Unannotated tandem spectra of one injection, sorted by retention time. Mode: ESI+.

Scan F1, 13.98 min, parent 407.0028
peak 325.011 I=23
peak 326.017 I=5
peak 327.028 I=5
peak 357.991 I=14
peak 358.999 I=34
peak 376.955 I=22
peak 377.957 I=4
peak 407.003 I=100

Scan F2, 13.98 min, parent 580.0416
peak 171.032 I=2
peak 199.026 I=28
peak 211.999 I=10
peak 213.005 I=4
peak 227.021 I=22
peak 245.985 I=9
peak 261.009 I=100
peak 262.013 I=10
peak 263.005 I=11

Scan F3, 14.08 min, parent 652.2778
peak 392.279 I=100
peak 393.283 I=21
peak 652.276 I=11

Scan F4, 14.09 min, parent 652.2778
peak 392.279 I=100
peak 393.281 I=21
peak 394.285 I=3
peak 652.275 I=12

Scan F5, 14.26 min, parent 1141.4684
peak 1141.466 I=100

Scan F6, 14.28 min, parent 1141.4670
peak 1141.464 I=100

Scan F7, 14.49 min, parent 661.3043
peak 455.135 I=22
peak 456.140 I=5
peak 605.240 I=12
peak 661.301 I=100

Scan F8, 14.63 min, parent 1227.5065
peak 1227.501 I=100

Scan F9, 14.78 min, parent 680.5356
peak 115.087 I=2
peak 231.144 I=7
peak 350.259 I=38
peak 350.761 I=16
peak 351.263 I=4
peak 353.268 I=100
peak 354.271 I=15
peak 515.396 I=17
peak 515.897 I=11
peak 516.398 I=4

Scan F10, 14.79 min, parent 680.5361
peak 115.088 I=3
peak 231.145 I=7
peak 350.260 I=32
peak 350.761 I=14
peak 351.262 I=4
peak 353.267 I=100
peak 354.271 I=16
peak 515.396 I=17
peak 515.898 I=11
peak 516.399 I=4

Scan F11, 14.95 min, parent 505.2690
peak 81.070 I=2
peak 123.118 I=8
peak 124.113 I=26
peak 136.054 I=100
peak 137.057 I=5
peak 138.051 I=19
peak 162.069 I=4
peak 218.132 I=4
peak 505.268 I=35

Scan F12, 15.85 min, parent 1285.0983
peak 581.244 I=11
peak 582.248 I=4
peak 637.305 I=100
peak 638.310 I=35
peak 639.310 I=9
peak 654.336 I=2
peak 659.288 I=61
peak 660.292 I=24
peak 661.298 I=5
peak 966.443 I=11
peak 966.946 I=9
peak 967.449 I=6
peak 1273.602 I=41
peak 1274.605 I=32
peak 1275.612 I=14
peak 1285.095 I=23

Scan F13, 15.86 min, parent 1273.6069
peak 581.243 I=16
peak 582.247 I=5
peak 637.306 I=100
peak 638.309 I=36
peak 639.312 I=7
peak 1273.603 I=34

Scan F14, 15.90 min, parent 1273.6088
peak 581.242 I=15
peak 582.248 I=4
peak 637.305 I=100
peak 638.309 I=34
peak 639.307 I=5
peak 1273.600 I=65

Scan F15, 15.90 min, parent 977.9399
peak 637.305 I=5
peak 638.309 I=2
peak 659.287 I=100
peak 660.291 I=37
peak 661.293 I=8
peak 974.930 I=4
peak 975.442 I=4
peak 975.953 I=2
peak 977.933 I=69

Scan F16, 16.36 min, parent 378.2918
peak 95.086 I=11
peak 112.029 I=16
peak 131.003 I=34
peak 149.013 I=7
peak 223.051 I=10
peak 323.227 I=26
peak 341.237 I=17
peak 341.308 I=11
peak 359.247 I=13
peak 378.290 I=100

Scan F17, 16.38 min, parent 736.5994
peak 239.239 I=3
peak 245.161 I=2
peak 251.238 I=2
peak 325.276 I=3
peak 378.290 I=17
peak 378.791 I=10
peak 379.293 I=2
peak 381.298 I=100
peak 382.302 I=19
peak 383.305 I=2
peak 557.441 I=8
peak 557.943 I=6
peak 558.445 I=3
peak 563.502 I=30
peak 564.507 I=11
peak 565.509 I=3

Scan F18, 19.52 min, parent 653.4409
peak 119.086 I=100
peak 120.089 I=10
peak 133.065 I=3
peak 653.439 I=13

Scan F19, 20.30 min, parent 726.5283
peak 119.086 I=100
peak 120.088 I=7
peak 129.055 I=4
peak 135.081 I=5
peak 164.009 I=5
peak 681.473 I=10
peak 726.526 I=28

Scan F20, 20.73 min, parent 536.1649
peak 73.046 I=35
peak 147.066 I=53
peak 149.045 I=47
peak 167.057 I=9
peak 221.085 I=14
peak 225.043 I=10
peak 281.052 I=100
peak 282.052 I=22
peak 283.049 I=12
peak 299.062 I=83
peak 300.063 I=17
peak 326.966 I=16
peak 344.978 I=13
peak 415.038 I=9
peak 503.107 I=31
peak 504.109 I=16
peak 519.138 I=17
peak 536.164 I=17

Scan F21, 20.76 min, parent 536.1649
peak 73.046 I=29
peak 147.066 I=48
peak 149.045 I=38
peak 207.033 I=10
peak 221.085 I=14
peak 281.051 I=100
peak 282.052 I=25
peak 283.048 I=10
peak 299.062 I=64
peak 300.062 I=16
peak 326.967 I=14
peak 341.018 I=8
peak 344.977 I=11
peak 415.037 I=9
peak 503.106 I=27
peak 504.107 I=14
peak 519.138 I=19
peak 536.164 I=17

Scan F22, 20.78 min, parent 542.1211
peak 147.065 I=7
peak 283.047 I=9
peak 285.049 I=8
peak 301.059 I=8
peak 302.060 I=7
peak 542.121 I=100

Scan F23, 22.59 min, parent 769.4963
peak 120.966 I=5
peak 164.010 I=4
peak 195.005 I=100
peak 196.007 I=6
peak 198.976 I=18
peak 207.053 I=4
peak 767.477 I=10
peak 769.499 I=32

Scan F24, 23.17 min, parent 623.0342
peak 331.952 I=39
peak 393.973 I=47
peak 413.976 I=29
peak 475.996 I=49
peak 477.990 I=53
peak 540.007 I=83
peak 558.014 I=29
peak 623.032 I=100

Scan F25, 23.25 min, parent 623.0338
peak 393.971 I=45
peak 475.993 I=38
peak 477.990 I=52
peak 540.004 I=95
peak 558.017 I=35
peak 623.032 I=100

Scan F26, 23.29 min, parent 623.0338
peak 393.972 I=39
peak 477.991 I=39
peak 540.005 I=77
peak 558.015 I=31
peak 623.034 I=100

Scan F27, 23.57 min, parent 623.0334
peak 289.946 I=21
peak 331.955 I=20
peak 393.970 I=20
peak 413.976 I=27
peak 415.972 I=31
peak 475.996 I=26
peak 477.992 I=50
peak 540.007 I=81
peak 558.019 I=33
peak 623.035 I=100

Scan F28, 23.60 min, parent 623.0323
peak 351.960 I=23
peak 393.970 I=36
peak 413.978 I=25
peak 415.971 I=27
peak 455.986 I=32
peak 475.993 I=35
peak 477.990 I=44
peak 540.007 I=78
peak 558.020 I=40
peak 623.030 I=100

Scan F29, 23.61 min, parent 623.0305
peak 393.972 I=36
peak 455.989 I=35
peak 477.991 I=31
peak 540.005 I=81
peak 558.014 I=34
peak 623.033 I=100

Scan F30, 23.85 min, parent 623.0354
peak 331.956 I=22
peak 393.971 I=29
peak 455.988 I=25
peak 475.993 I=36
peak 477.990 I=41
peak 540.005 I=92
peak 558.018 I=34
peak 623.031 I=100

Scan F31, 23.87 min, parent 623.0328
peak 331.953 I=24
peak 393.974 I=38
peak 413.981 I=28
peak 415.973 I=34
peak 455.989 I=36
peak 475.997 I=29
peak 477.992 I=54
peak 540.007 I=90
peak 558.017 I=34
peak 623.033 I=100

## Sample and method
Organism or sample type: Burkholderia
Mass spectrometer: impact
Run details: extract: ethyl acetate; time: 24 h; medium: LB; strain: Burkholderia cenocepacia J2315
Title: Burkholderia trimethoprim LB
Tags: Burkholderia, Trimethoprim
MassIVE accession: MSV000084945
